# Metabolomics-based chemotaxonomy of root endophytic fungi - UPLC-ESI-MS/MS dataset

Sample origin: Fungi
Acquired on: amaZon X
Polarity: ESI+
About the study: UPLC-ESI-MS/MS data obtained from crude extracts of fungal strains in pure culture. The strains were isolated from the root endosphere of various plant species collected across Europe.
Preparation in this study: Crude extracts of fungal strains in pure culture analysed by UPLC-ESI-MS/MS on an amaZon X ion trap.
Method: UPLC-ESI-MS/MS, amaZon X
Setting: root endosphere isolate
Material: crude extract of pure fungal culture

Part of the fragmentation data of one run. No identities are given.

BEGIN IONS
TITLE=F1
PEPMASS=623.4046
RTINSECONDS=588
604.1430 32
569.1535 41
551.1311 37
522.2473 27
495.2015 31
477.1548 45
423.1396 65
369.0865 29
293.1508 100
275.1778 40
END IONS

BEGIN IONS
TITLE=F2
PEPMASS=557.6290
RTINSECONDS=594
540.9597 54
540.3386 100
539.3759 73
539.0527 48
538.1573 42
523.2585 42
521.3550 37
494.1143 33
416.1782 69
415.1804 47
END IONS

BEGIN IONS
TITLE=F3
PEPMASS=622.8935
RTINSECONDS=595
621.2677 100
606.2090 22
605.9370 11
605.2565 17
604.2817 17
603.2363 17
510.2237 9
293.1469 52
275.1443 38
229.1293 10
END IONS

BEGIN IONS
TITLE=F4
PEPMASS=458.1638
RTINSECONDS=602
441.2054 46
440.3235 59
439.2619 98
438.2678 87
421.3310 27
396.2163 26
330.0503 24
296.1037 100
254.0865 36
202.1451 43
END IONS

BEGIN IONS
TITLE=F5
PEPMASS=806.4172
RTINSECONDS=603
789.3257 34
788.9485 47
788.3707 70
787.2738 63
786.9197 27
786.3129 100
776.2236 39
769.3088 28
759.2213 37
492.2517 32
END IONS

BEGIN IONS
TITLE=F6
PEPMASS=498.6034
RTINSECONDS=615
482.3049 6
481.3132 32
480.3150 100
236.0818 11
END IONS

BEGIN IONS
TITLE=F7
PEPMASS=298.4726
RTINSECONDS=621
281.0257 10
280.0535 100
279.2377 37
278.1496 51
263.2699 8
252.1361 22
211.8651 9
181.0426 7
180.0302 58
125.0848 7
END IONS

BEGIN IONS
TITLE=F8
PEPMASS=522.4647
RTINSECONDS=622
505.2594 16
504.2546 68
185.0702 5
184.0218 100
END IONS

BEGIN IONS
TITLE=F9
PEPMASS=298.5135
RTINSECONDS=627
280.9566 5
280.7865 5
280.0345 100
279.3278 12
278.0884 9
182.0635 4
180.9621 7
180.0228 75
END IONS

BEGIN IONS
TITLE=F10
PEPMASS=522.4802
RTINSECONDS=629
506.2151 4
505.2939 28
504.2739 100
503.2845 6
502.2482 10
184.0636 35
END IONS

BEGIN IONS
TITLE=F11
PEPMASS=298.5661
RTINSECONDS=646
281.0698 16
280.0753 100
279.7850 70
279.1731 95
278.3351 9
262.0090 16
261.1633 22
180.8968 9
180.0585 52
147.1403 12
END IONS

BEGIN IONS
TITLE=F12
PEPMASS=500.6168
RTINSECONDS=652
484.3362 5
483.3294 32
482.3419 100
236.1271 12
END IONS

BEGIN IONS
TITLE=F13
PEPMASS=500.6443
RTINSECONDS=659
485.2101 17
484.2899 5
483.3352 29
482.3195 100
481.4086 4
359.1378 7
236.1254 8
END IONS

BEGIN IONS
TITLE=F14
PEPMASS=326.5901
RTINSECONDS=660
308.2239 14
282.1205 10
246.2404 8
233.1663 8
229.0840 7
212.1367 9
205.1224 11
186.1763 100
174.0841 6
107.1467 7
END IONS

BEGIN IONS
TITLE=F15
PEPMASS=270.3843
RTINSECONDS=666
214.1395 14
158.1279 100
102.0994 34
END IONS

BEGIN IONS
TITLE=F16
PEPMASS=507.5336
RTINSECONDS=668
490.1672 85
489.1590 93
428.1792 41
427.1790 36
426.2531 51
421.2551 69
390.2104 63
381.1569 90
335.9947 100
238.1706 71
END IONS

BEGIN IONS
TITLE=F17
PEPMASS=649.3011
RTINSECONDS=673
649.3009 26
631.2410 10
630.2819 12
620.2684 14
619.2403 40
618.2335 100
354.0792 17
319.1884 11
317.1682 13
291.9773 8
END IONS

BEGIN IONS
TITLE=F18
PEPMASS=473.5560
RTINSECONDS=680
457.1511 36
456.2655 100
455.1334 21
433.0496 22
432.7820 16
389.7759 39
373.2409 22
347.2111 24
345.2719 15
253.9281 16
END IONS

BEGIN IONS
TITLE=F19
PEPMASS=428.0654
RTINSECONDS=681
410.2346 38
409.2455 100
391.2767 16
381.2911 21
304.1753 18
303.1587 47
297.1632 12
289.1022 11
285.1405 28
145.0861 14
END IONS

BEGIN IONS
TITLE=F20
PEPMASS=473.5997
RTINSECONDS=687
457.2704 64
456.2483 93
455.3447 81
454.3901 28
454.1589 100
439.2333 29
438.3185 34
427.2532 28
408.0162 26
365.8968 30
END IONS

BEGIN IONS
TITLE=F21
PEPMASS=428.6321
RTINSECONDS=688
411.2152 31
410.2697 43
409.2518 100
391.2445 25
381.2659 21
339.0969 23
324.3301 16
311.2131 59
303.1222 18
285.1592 30
END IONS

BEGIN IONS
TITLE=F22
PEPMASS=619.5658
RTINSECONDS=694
603.2948 7
602.2411 12
601.3412 16
600.9464 7
600.2664 8
539.2233 13
527.4041 6
500.3327 26
499.3004 100
437.1995 14
END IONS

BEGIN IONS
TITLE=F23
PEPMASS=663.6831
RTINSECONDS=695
646.3494 9
583.2686 11
550.1969 12
549.2125 57
544.2954 33
543.2935 100
482.2505 8
481.1868 19
449.2420 15
336.1557 32
END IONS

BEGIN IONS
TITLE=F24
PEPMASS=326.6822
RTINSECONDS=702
307.2545 100
297.2410 33
271.0276 31
269.0547 34
213.0353 40
200.0348 32
175.2154 33
154.9987 31
111.0845 55
109.1166 38
END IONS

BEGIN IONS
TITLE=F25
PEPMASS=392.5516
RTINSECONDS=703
375.2369 38
374.2387 36
373.2130 100
349.1062 30
321.1425 44
305.2597 30
279.0548 50
267.1925 82
265.0543 40
235.0973 35
END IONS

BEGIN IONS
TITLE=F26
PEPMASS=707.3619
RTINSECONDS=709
689.3079 43
688.3075 100
675.3167 12
671.3405 12
670.3772 49
658.3448 12
657.2664 17
588.2615 23
570.2651 10
399.1225 17
END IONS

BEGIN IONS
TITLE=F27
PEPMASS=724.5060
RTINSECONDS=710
707.3143 23
706.3534 79
689.3755 49
688.3469 100
676.3493 45
675.3373 81
671.3347 31
670.3840 39
657.3373 24
649.2828 30
END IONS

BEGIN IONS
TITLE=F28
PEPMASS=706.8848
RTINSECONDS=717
689.2974 47
688.3328 100
687.3032 27
675.3268 17
672.3224 21
671.3539 24
670.2771 37
657.3340 24
588.3264 17
587.4115 23
END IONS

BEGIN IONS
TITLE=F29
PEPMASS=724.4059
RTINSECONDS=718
706.3690 6
704.3105 10
689.3539 8
688.3184 11
672.3394 13
671.3719 47
670.3894 100
639.3115 4
END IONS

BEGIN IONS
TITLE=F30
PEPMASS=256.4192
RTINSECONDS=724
214.2386 10
200.1390 9
186.1800 14
172.1919 16
158.1725 12
144.0859 13
130.1487 23
116.1010 28
102.0952 100
100.0842 9
END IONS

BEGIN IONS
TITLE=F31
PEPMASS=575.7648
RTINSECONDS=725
559.2581 52
558.2399 100
557.2220 35
556.2526 82
527.2188 20
414.3782 24
413.2809 47
320.1309 29
319.2422 23
313.1153 22
END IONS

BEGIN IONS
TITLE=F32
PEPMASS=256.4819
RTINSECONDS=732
238.1901 30
237.1810 100
233.8085 12
228.1246 10
220.1795 24
219.2076 34
172.1510 14
116.1273 23
113.0856 10
102.1048 49
END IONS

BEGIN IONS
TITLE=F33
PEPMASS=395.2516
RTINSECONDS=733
378.2493 29
377.2604 83
375.2841 40
312.1809 20
311.2017 100
307.1964 21
293.1815 34
269.1561 29
267.1670 15
251.1684 30
END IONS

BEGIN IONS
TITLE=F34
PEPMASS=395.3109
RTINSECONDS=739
378.2546 28
377.2576 100
376.2008 16
375.2460 21
325.2014 15
311.1866 84
307.1642 21
293.1772 27
269.1174 22
251.0718 19
END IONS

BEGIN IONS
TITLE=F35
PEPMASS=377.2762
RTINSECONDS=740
358.2084 8
347.2883 19
346.2467 100
276.2619 11
251.1052 5
249.1438 7
197.0875 4
171.0391 6
159.1303 10
157.0904 8
END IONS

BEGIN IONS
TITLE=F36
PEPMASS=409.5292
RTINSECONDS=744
392.2952 9
391.1889 33
285.1401 10
270.1689 12
269.1416 100
267.0942 10
265.0747 10
251.0775 13
212.1130 15
211.1405 58
END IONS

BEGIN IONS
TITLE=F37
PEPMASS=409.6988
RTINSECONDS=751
393.2456 99
391.2106 61
375.1958 50
374.2916 57
283.1523 34
269.1128 100
267.1252 44
251.1394 32
241.0918 42
211.0976 45
END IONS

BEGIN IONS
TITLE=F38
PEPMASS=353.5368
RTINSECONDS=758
337.1738 8
335.1429 27
334.0697 100
332.2459 6
332.0446 6
310.2812 10
284.9813 7
279.0218 6
214.9548 7
120.0195 8
END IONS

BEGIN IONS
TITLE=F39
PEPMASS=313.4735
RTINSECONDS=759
296.1898 35
284.1948 29
271.8546 37
257.2034 28
255.9722 100
211.9181 22
199.9267 44
181.0218 22
155.9913 18
109.1291 34
END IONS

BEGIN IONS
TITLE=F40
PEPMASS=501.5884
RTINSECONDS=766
485.2695 34
484.3194 31
483.3062 38
482.2990 100
470.2537 32
468.2783 53
453.9960 40
435.9652 33
320.1161 37
296.1475 31
END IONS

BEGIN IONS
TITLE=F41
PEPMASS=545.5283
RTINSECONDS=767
535.9310 30
529.2442 35
528.3027 100
527.2593 29
526.3490 90
510.3366 29
503.0395 43
498.2962 30
497.1409 29
425.9654 30
END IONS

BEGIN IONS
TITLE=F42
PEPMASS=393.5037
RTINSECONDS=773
376.2477 24
375.2544 100
309.1892 6
305.1525 9
291.1550 7
268.1242 6
267.1381 33
251.1454 6
249.1560 9
227.0995 12
END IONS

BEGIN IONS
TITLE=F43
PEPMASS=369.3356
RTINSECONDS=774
360.9283 76
357.8198 69
323.2180 49
308.3344 47
283.2337 59
243.0746 52
187.0503 77
175.1555 66
159.1467 100
147.0831 43
END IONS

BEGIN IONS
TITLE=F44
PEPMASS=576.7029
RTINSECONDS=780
559.2585 28
558.2834 100
541.2948 8
540.2390 13
530.1793 7
529.2412 24
527.2448 10
526.3044 9
511.2697 6
400.2201 8
END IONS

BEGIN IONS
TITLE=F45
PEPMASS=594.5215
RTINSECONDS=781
577.2649 27
576.2645 100
559.2821 31
558.2597 80
540.2758 9
530.2738 9
529.2629 21
527.3018 8
511.2405 7
296.0721 43
END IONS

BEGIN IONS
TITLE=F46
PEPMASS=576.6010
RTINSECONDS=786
559.2631 27
558.2386 100
557.1875 17
540.2615 17
530.3782 9
529.2540 23
527.3214 12
526.2601 11
266.0493 6
263.2594 6
END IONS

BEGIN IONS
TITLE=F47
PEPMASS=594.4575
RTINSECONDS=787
577.3545 33
576.2428 100
575.2690 34
559.2952 33
558.2748 86
529.2583 21
511.3513 13
476.2081 10
297.1475 24
296.0974 74
END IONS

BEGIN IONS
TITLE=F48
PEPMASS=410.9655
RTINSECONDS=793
394.2284 29
393.2492 100
391.1734 10
323.1696 6
267.1352 11
230.9968 6
215.0862 10
191.1075 19
173.0702 8
125.1257 8
END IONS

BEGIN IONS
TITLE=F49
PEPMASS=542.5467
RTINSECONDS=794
524.9899 20
524.5128 11
524.2656 100
523.3486 12
507.2296 25
506.2403 69
425.1705 16
424.2025 84
312.1998 14
310.0740 24
END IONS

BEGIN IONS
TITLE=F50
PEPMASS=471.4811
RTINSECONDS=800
392.2777 23
391.2418 100
367.2263 6
351.3021 32
347.1698 5
142.9203 51
END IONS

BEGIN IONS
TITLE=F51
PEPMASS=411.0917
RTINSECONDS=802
394.3618 16
393.2395 100
391.1918 35
321.1914 9
285.0796 14
283.1281 12
269.1270 11
267.1034 9
243.1346 10
215.1088 9
END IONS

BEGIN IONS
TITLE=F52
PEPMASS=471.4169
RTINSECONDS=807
455.2943 34
454.4100 45
453.1632 52
452.4034 58
425.2200 38
392.1448 34
391.2439 100
385.1160 27
338.1188 52
328.6674 27
END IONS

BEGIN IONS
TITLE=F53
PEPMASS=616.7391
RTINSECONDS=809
599.3102 43
598.3281 81
597.2942 82
588.3839 38
469.3436 37
360.1961 44
359.1186 39
337.1464 34
336.1089 100
208.0057 32
END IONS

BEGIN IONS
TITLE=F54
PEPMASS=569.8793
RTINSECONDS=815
550.2383 8
523.2915 7
523.0936 10
505.2236 15
452.1777 12
314.1275 6
298.0676 16
297.0903 13
296.0844 100
267.1034 7
END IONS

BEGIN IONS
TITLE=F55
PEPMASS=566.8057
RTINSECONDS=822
388.6891 18
388.2033 50
387.7072 42
387.1963 100
386.1761 6
385.7438 7
359.2541 8
342.3088 16
341.2249 74
296.0944 35
END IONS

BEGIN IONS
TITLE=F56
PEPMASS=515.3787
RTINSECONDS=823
436.2944 16
435.2984 31
427.1323 7
411.2450 7
397.9593 5
397.2995 6
396.2633 22
395.2954 100
391.2056 4
347.1100 5
END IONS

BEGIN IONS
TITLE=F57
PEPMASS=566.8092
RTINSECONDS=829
551.2891 81
550.3357 22
548.3545 9
547.3076 10
532.3768 10
520.2465 11
327.1140 9
314.1326 10
312.1953 13
296.0943 100
END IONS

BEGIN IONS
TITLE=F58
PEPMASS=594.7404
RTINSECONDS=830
577.2261 13
576.2660 55
559.2135 9
558.2396 38
540.2261 12
314.0898 26
298.0464 24
297.0074 13
296.0933 100
278.1329 9
END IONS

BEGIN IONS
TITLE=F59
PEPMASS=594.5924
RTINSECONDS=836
577.2593 22
576.2434 43
559.1992 21
558.2690 100
540.2705 26
314.0551 25
298.1765 12
297.0431 11
296.0594 91
280.0558 9
END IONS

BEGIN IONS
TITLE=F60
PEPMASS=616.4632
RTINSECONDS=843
588.2963 29
390.1098 5
345.0540 11
337.1139 9
336.0840 100
END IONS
